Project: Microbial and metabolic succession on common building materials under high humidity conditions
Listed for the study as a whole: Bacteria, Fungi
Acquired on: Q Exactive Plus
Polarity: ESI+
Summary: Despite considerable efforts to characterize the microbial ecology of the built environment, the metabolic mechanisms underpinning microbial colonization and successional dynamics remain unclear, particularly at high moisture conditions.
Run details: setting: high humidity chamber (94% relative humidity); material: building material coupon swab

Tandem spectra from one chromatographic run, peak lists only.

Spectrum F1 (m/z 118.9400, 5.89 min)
91.0546 999
72.9377 181
90.9480 121
78.9975 77
118.9430 71
56.9429 38
102.0133 29
97.0082 28
72.0814 26
90.0238 23
59.0497 21

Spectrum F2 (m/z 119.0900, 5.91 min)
91.0546 999
72.9378 200
90.9481 142
56.9428 97
78.9976 90
102.0135 83
97.0079 41
92.0580 28
57.0705 23

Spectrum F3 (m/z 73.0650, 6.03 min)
73.0653 999
55.0548 348
55.2673 155
59.4127 151

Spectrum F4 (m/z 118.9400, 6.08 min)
91.0545 999
72.9377 207
90.9479 164
118.9428 57
56.9429 37
102.0131 31
78.9975 29
97.0081 21

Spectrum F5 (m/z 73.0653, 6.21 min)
73.0654 999
55.0548 368
56.0500 115
50.0805 78
61.5994 67
70.7494 66
51.8621 59

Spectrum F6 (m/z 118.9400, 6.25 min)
91.0544 999
72.9375 121
90.9482 118
78.9975 40
102.0133 36
97.0077 36
56.9428 31
118.9427 25

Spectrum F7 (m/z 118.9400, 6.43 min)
91.0546 999
72.9377 159
90.9482 120
102.0132 46
97.0079 41
78.9975 38
56.9429 35
118.9431 27
90.0236 25
90.9429 23
100.9560 23
113.9397 23
72.0812 21

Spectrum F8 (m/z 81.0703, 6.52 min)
81.0703 999
79.0547 782
51.0521 48

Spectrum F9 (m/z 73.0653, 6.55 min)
73.0654 999
55.0549 406
56.0502 69
50.6704 64
66.2769 59
60.0876 56

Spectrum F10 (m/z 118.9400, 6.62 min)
91.0545 999
72.9375 125
90.9480 44
92.0578 32
56.9430 28
102.0129 27
72.9191 24
64.0252 23
78.0964 23
58.0656 22

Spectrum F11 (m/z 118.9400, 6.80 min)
91.0545 999
72.9376 92
90.9481 48
78.9975 40
97.0081 38
102.0131 33
90.0226 27
77.0235 22

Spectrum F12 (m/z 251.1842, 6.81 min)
149.0229 999
59.0497 346
120.0568 162
233.1889 65
194.9405 50
101.0596 49
98.9838 38
214.0259 37
116.0199 37
102.0292 35
90.0232 34
73.0651 33
